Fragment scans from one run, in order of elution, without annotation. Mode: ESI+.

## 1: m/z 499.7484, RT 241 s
Big peaks:
201.124 374.211
Mid-size peaks:
87.092 100.906 106.071 110.077 137.834 165.100 178.059 200.138 209.091 217.137 226.164 245.080 251.113 258.206 270.173 278.154 281.226 286.155 304.187 308.208 326.175 347.698 361.688 375.215 389.000 399.240 410.717 423.249 460.256 462.280 466.263 477.798 487.288 488.292

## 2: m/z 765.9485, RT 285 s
Big peaks:
462.267 480.278 498.289 516.299
Mid-size peaks:
337.253 463.269 464.275 481.283 482.291 499.290
Small peaks:
108.097 126.048 235.107 297.803 314.134 337.868 341.690 374.386 395.001 412.087 450.782 461.108 461.783 463.328 464.183 465.266 465.294 481.329 483.284 484.294 500.287 500.351 516.382 517.302 518.302 729.339

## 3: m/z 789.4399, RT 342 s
Big peaks:
789.438
Mid-size peaks:
184.074 331.063 412.729
Small peaks:
95.092 118.091 159.079 181.984 187.112 187.147 201.061 242.739 247.125 275.138 297.162 305.089 328.186 373.010 402.060 403.177 405.175 430.149 432.217 444.750 481.364 498.051 529.050 551.345 558.951 600.289 603.522 614.240 623.820 626.812 752.332 757.051

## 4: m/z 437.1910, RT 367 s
Big peaks:
437.193
Mid-size peaks:
164.939 198.144
Small peaks:
84.970 114.097 129.104 131.090 141.111 149.134 165.110 171.076 213.091 221.051 224.942 233.109 257.960 263.897 275.211 279.116 282.972 285.066 301.055 310.912 312.189 321.006 327.942 328.201 333.179 355.121 369.273 381.256 390.314 391.147 409.172 417.163 432.189

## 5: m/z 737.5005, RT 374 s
Big peaks:
737.504
Mid-size peaks:
257.102 343.710 437.189 438.203
Small peaks:
127.055 130.077 138.112 161.867 164.936 172.953 229.114 233.176 251.104 289.141 301.296 319.301 323.268 323.343 330.178 335.206 358.211 365.106 397.173 437.124 453.170 482.747 516.321 520.254 544.376 564.309 602.986 615.429 630.751 734.400 734.885

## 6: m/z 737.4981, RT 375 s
Big peaks:
737.499
Small peaks:
120.067 129.109 136.082 143.120 145.026 170.979 183.783 184.082 185.170 195.152 199.110 228.137 295.124 297.235 303.048 318.306 319.310 335.225 374.659 403.369 427.219 433.259 437.205 447.076 454.110 529.210 592.339 595.071 603.055 607.128 641.812 642.382 645.110 702.217 735.240

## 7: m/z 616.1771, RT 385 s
Big peaks:
616.173
Mid-size peaks:
104.123 131.006 557.157
Small peaks:
110.076 123.951 145.110 146.981 158.028 179.070 191.177 204.174 244.216 251.157 266.954 271.242 280.132 289.165 300.076 309.228 311.171 325.108 327.996 328.785 338.106 353.235 365.193 385.347 409.010 443.343 443.376 446.231 463.045 510.987 516.300 605.654

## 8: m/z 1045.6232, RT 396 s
Big peaks:
520.340 521.340
Mid-size peaks:
104.113 542.319 544.336
Small peaks:
105.117 144.080 184.078 203.098 294.226 296.111 329.159 366.180 503.773 517.527 518.120 520.415 521.414 522.352 523.341 526.301 539.831 540.584 543.324 545.315 546.335 566.323 568.336 569.346 590.320 679.324 809.648 1041.644 1041.688 1042.724 1043.613

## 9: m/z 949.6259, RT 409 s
Big peaks:
496.340 518.323
Mid-size peaks:
184.076 497.341
Small peaks:
104.115 105.115 186.072 240.101 268.792 294.158 313.222 366.158 397.942 398.255 431.861 437.768 449.752 460.246 491.600 497.289 497.388 498.349 501.478 518.015 519.322 520.312 522.368 531.279 555.189 569.344 580.286 585.286 660.360 775.434 836.594 894.198

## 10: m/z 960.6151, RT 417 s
Big peaks:
480.307 522.354
Mid-size peaks:
104.114 339.292 481.309 523.351 544.339
Small peaks:
105.116 120.085 184.077 208.790 215.139 265.254 281.170 287.127 299.109 302.367 315.267 339.326 405.237 419.249 438.265 449.669 460.281 462.295 463.959 480.436 508.739 522.470 524.366 539.394 545.340 572.152 770.347 807.378 867.078

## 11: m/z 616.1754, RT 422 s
Big peaks:
616.173
Mid-size peaks:
557.162 558.163
Small peaks:
143.077 163.146 235.171 266.224 270.849 271.170 275.238 284.003 309.123 317.208 319.222 321.085 321.138 365.148 371.162 371.852 375.167 385.171 420.344 436.198 441.194 443.301 459.258 467.231 479.220 496.146 497.312 528.726 556.202 572.417 600.309 613.285 614.176

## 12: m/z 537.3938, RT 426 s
Big peaks:
537.396
Mid-size peaks:
184.077 355.216
Small peaks:
93.077 104.114 105.079 111.121 112.898 117.065 137.132 165.074 167.821 183.080 195.000 230.944 235.111 242.289 249.095 253.127 281.323 293.213 300.282 300.968 321.244 327.172 344.227 351.210 351.262 366.232 399.244 410.181 443.199 455.327 503.092 531.972 533.289

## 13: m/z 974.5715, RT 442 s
Big peaks:
341.303 508.295 526.310
Mid-size peaks:
88.050 342.316 413.226 421.271 422.275 524.364 528.328 571.304
Small peaks:
184.076 308.763 309.025 343.077 343.312 355.304 400.217 439.284 440.272 468.484 477.333 489.254 495.354 497.373 525.554 531.284 535.273 570.268 573.754 577.326 592.251 643.167 690.222 760.967 970.483

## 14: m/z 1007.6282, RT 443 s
Big peaks:
482.323
Mid-size peaks:
341.304 464.312 483.326
Small peaks:
342.313 421.268 465.315 484.325 524.369 525.368 526.309 527.309

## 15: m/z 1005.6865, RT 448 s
Big peaks:
524.369
Mid-size peaks:
525.371 546.356
Small peaks:
86.104 104.112 184.077 482.320 487.280 506.364 524.523 526.373 546.405 547.346

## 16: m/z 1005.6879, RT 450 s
Big peaks:
524.371
Mid-size peaks:
506.374 525.379 546.348
Small peaks:
104.118 171.804 184.081 281.229 301.102 336.674 407.247 455.487 457.662 479.367 482.310 483.319 487.453 514.673 520.512 526.292 546.288 547.358 548.348 548.382 592.261 600.348 606.383 638.332 683.631 689.042 754.166 789.224 804.554 807.223 950.383 989.983

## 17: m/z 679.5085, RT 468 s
Big peaks:
351.253
Mid-size peaks:
104.115 184.079 194.115 349.274 352.246 353.249 379.206 558.273 677.502
Small peaks:
164.931 165.066 165.112 166.115 166.136 175.119 186.075 209.085 245.133 307.197 315.111 321.252 348.251 348.355 350.265 356.227 358.015 369.338 378.285 388.208 403.330 444.281 473.147 501.358 596.376 656.622

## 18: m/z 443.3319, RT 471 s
Big peaks:
443.334
Mid-size peaks:
136.081
Small peaks:
101.067 104.060 111.083 137.880 161.132 164.936 165.053 173.138 204.085 222.136 235.004 257.185 272.228 295.127 311.266 316.948 323.236 339.221 344.259 348.236 363.190 369.330 371.235 378.772 387.178 427.202 440.371 441.315 441.344

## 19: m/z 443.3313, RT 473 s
Big peaks:
443.333
Mid-size peaks:
116.973 165.056 242.068
Small peaks:
107.091 113.025 132.107 136.083 137.102 142.946 152.169 179.073 179.105 182.081 183.088 188.070 189.050 210.251 237.111 280.979 298.250 301.140 301.206 311.192 315.280 319.093 321.262 324.166 329.188 334.788 357.214 399.303 435.687 440.080 441.194 441.227

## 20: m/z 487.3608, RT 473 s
Big peaks:
487.356
Small peaks:
63.016 95.090 97.073 112.099 127.021 158.115 187.145 201.013 208.990 254.089 263.206 271.009 280.266 289.215 291.162 293.770 308.075 311.792 315.187 345.271 371.177 374.236 402.224 425.273 427.202 429.296 443.937 447.265 468.226 471.358 478.976 485.344

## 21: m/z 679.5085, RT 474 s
Big peaks:
351.249
Mid-size peaks:
303.958 350.256 352.251 398.469
Small peaks:
111.129 147.078 154.063 155.105 184.125 186.080 192.909 251.207 277.074 291.233 301.099 302.179 321.202 322.253 329.199 337.159 349.234 349.267 350.182 350.747 351.306 353.298 354.020 369.356 372.292 382.145 461.262 526.711 537.401 539.395 548.241

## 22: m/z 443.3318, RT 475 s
Big peaks:
443.334
Small peaks:
98.076 101.035 127.023 133.105 137.078 142.944 149.025 155.009 182.099 201.953 205.126 225.079 256.242 264.860 265.239 285.149 291.162 298.236 301.171 314.264 314.299 321.216 323.704 329.152 338.336 348.993 384.320 387.190 395.159 406.245 413.286 420.992 441.298

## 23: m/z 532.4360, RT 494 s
Big peaks:
143.021
Mid-size peaks:
87.035 145.018 329.211 395.361
Small peaks:
89.024 115.027 124.044 143.089 161.028 169.022 172.073 173.052 180.964 181.052 191.078 216.061 223.065 231.213 254.118 255.123 281.152 284.257 307.183 330.228 343.231 364.361 369.330 371.266 395.728 432.267 516.330 529.146 529.256 530.253 530.510

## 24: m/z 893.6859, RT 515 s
Big peaks:
537.392
Mid-size peaks:
538.397
Small peaks:
539.395 540.393

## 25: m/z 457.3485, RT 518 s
Big peaks:
457.348
Small peaks:
81.075 93.079 104.079 113.002 113.105 130.093 139.081 149.134 158.959 173.088 175.150 181.087 185.051 197.006 221.077 239.138 245.180 256.274 265.255 270.159 278.240 282.227 311.224 313.261 335.283 337.211 363.281 373.337 401.169 413.258 416.291 417.894 421.217 449.964 455.223

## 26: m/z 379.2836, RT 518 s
Big peaks:
379.281
Small peaks:
95.055 98.078 105.914 113.019 122.107 123.094 123.131 131.095 133.098 145.072 146.007 150.141 176.083 181.028 199.026 203.209 205.158 206.047 218.099 219.213 232.079 238.224 240.207 243.139 243.244 254.150 275.070 277.071 280.187 283.173 325.147 333.284 339.149 340.094 347.278

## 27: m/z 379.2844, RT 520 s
Big peaks:
379.281
Mid-size peaks:
179.957 232.079
Small peaks:
83.056 98.992 99.085 109.107 112.975 125.913 129.052 131.088 135.082 137.135 140.069 149.064 151.090 175.992 183.998 184.984 187.150 187.989 193.053 213.030 229.157 237.975 238.116 239.056 239.083 259.236 263.242 275.103 291.230 331.266 339.233 363.198 377.269

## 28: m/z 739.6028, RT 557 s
Big peaks:
381.298
Mid-size peaks:
184.075 382.297 383.309
Small peaks:
93.075 122.906 146.088 176.106 181.113 185.081 186.083 203.180 204.949 248.881 310.302 320.216 337.275 361.268 373.260 379.286 381.861 382.347 384.889 385.230 392.354 393.272 415.318 437.269 457.228 565.522 601.516 602.512 603.534 683.471 735.494 737.553

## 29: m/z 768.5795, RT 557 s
Big peaks:
184.076
Mid-size peaks:
629.547
Small peaks:
65.904 111.127 125.004 146.981 168.075 171.119 183.050 185.076 282.283 334.228 337.090 342.318 350.271 353.059 353.239 365.174 375.017 407.170 407.271 483.349 499.192 510.349 521.301 564.487 595.399 625.526 627.523 627.566 628.525 629.612 631.546 764.573 765.491 768.583

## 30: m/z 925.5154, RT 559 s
Big peaks:
337.272
Mid-size peaks:
338.275 922.016
Small peaks:
83.052 131.044 146.916 175.047 205.929 211.044 227.201 229.048 229.767 290.999 335.264 335.981 337.061 337.214 339.272 386.185 401.052 415.187 421.346 441.247 442.434 473.308 474.255 486.829 537.393 538.326 545.284 567.277 686.466 808.594 859.412 921.638 923.013

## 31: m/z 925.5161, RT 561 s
Big peaks:
337.274
Mid-size peaks:
338.273 338.317 339.275 473.263 922.019 923.011
Small peaks:
125.137 155.029 200.123 210.118 229.042 277.968 283.256 292.010 319.266 336.889 337.315 405.902 407.237 419.346 492.283 509.289 537.399 553.312 553.677 666.022 666.663 750.529 790.021 808.578 810.145 839.453 856.605 911.279 922.408

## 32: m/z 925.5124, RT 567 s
Big peaks:
337.275 338.277 922.009
Mid-size peaks:
335.952 339.287 473.261 615.265 911.501 923.003
Small peaks:
151.150 152.046 193.031 211.050 250.125 259.879 283.028 325.007 515.183 537.371 538.400 540.394 577.578 627.260 645.281 646.655 715.054 756.537 756.575 757.450 758.085 780.546 804.570 906.754 921.625 922.130 923.989

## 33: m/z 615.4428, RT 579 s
Big peaks:
615.443
Mid-size peaks:
203.186 597.434
Small peaks:
124.092 133.089 137.137 149.132 157.130 161.142 177.126 179.126 243.291 257.185 264.268 271.177 281.146 289.919 311.282 312.291 321.245 346.221 355.372 375.283 402.216 403.194 408.954 413.331 439.059 448.321 487.326 565.513 589.396 590.125 611.406 613.409 613.468

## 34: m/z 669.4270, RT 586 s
Big peaks:
87.051 669.429
Mid-size peaks:
85.926 200.124 201.129 203.132 205.138 215.142 229.140 230.154 257.106 258.159 261.177 282.280 282.311 285.813 287.194 288.186 370.004 419.013 483.357 501.190 515.329 519.230 529.376 594.204 648.643 651.367 653.464 658.448 667.420
Small peaks:
101.101 296.061 349.257 368.319 400.202

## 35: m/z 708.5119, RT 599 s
Big peaks:
184.077
Mid-size peaks:
551.328 607.389 663.469
Small peaks:
62.928 125.002 140.083 185.072 186.084 243.154 247.914 248.208 256.080 297.265 307.699 310.322 313.226 317.079 330.264 332.841 371.262 413.379 426.176 455.216 495.261 496.268 546.293 551.409 552.323 577.388 608.392 664.455 687.467 705.516 706.453 708.504

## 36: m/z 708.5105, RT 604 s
Big peaks:
184.077 551.327 607.391 608.394 663.451
Mid-size peaks:
495.262 496.275 552.326 552.390 664.457
Small peaks:
46.979 185.075 307.222 343.234 403.422 412.366 439.205 440.199 441.233 495.359 497.274 500.198 505.301 551.393 608.528 609.398 663.541 665.434 665.451 665.466 666.482 668.889 687.471 689.570 706.482 708.506

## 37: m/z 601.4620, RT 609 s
Big peaks:
601.463
Mid-size peaks:
117.080 347.061
Small peaks:
89.067 139.082 156.073 185.089 186.077 211.085 224.123 269.128 273.144 284.807 291.148 301.806 305.294 329.206 365.330 400.237 418.788 433.060 433.329 437.107 463.339 473.367 476.369 513.339 536.308 540.219 553.471 559.323 559.516 572.416 599.345 599.397 599.459

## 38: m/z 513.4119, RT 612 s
Big peaks:
513.410
Small peaks:
100.985 117.134 121.012 123.045 125.086 135.119 137.130 147.095 159.119 177.126 180.029 181.087 186.886 202.897 210.058 223.089 249.199 255.311 256.268 271.121 272.977 275.274 284.267 284.301 285.146 318.787 325.821 326.891 337.817 355.237 357.139 369.219 417.179 510.564 511.312

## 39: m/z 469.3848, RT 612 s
Big peaks:
469.386
Small peaks:
56.992 121.106 135.124 141.134 154.091 167.131 172.117 179.068 189.170 196.159 198.107 209.088 218.131 239.163 247.029 248.123 249.148 251.895 266.039 269.937 287.046 312.287 313.212 333.974 341.201 341.304 357.222 397.185 399.228 415.399 434.286 434.398 443.025 466.537 467.332

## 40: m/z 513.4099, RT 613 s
Big peaks:
513.409
Mid-size peaks:
283.265
Small peaks:
99.085 125.093 147.142 149.097 184.902 206.894 246.241 258.915 273.788 276.934 284.830 287.159 293.207 301.195 334.809 337.816 338.054 345.178 364.296 377.302 381.833 385.177 397.699 397.798 426.807 453.744 455.338 469.305 469.378 473.150 477.414 507.272 511.066 511.392

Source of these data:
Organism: Mus musculus
Instrument: maXis
Sex: female
Genotype: germ free
Health: healthy
Extract: ethanol-water (9:1)
Method: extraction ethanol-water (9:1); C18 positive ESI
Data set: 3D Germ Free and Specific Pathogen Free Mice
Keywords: mouse
